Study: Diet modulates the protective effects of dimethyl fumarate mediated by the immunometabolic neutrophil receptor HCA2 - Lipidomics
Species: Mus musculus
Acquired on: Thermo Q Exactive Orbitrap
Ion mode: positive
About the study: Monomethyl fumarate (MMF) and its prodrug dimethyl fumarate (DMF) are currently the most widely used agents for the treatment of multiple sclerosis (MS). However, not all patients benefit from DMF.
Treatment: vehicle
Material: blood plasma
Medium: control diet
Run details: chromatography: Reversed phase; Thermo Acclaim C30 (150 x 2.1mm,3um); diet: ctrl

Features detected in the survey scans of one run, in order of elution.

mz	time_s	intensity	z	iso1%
796.470	71	1.2e7	-	-
870.519	72	1.2e7	-	-
674.882	72	1.1e7	2	54
849.008	72	1.1e7	-	-
773.954	72	1.0e7	-	-
606.364	72	8.0e6	2	90
543.984	72	6.9e6	-	-
730.430	72	5.7e6	-	-
569.310	72	4.3e6	-	-
893.035	72	4.2e6	-	-
753.445	72	3.7e6	-	-
696.894	74	1.2e7	2	69
718.907	74	1.1e7	2	53
770.920	74	1.1e7	2	86
792.934	74	8.9e6	2	95
806.958	74	8.7e6	-	-
481.258	74	7.9e6	-	-
558.659	74	7.8e6	3	93
828.972	74	7.0e6	2	111
682.869	74	6.9e6	-	-
727.397	74	6.8e6	-	-
525.284	74	6.7e6	-	-
872.997	74	5.5e6	2	76
850.985	74	5.4e6	2	67
630.855	74	5.2e6	-	-
653.371	74	4.5e6	-	-
564.319	74	3.2e6	-	-
935.475	76	1.2e7	-	-
949.500	76	1.1e7	2	105
941.513	76	1.0e7	2	106
1419.779	76	9.6e6	1	64
963.528	76	8.5e6	2	94
671.320	76	8.4e6	-	-
1507.831	76	6.3e6	1	73
567.294	76	6.0e6	-	-
858.971	76	5.8e6	2	63
619.809	76	5.4e6	-	-
1595.884	76	4.0e6	1	94
573.668	76	3.7e6	-	-
1015.540	76	3.7e6	-	-
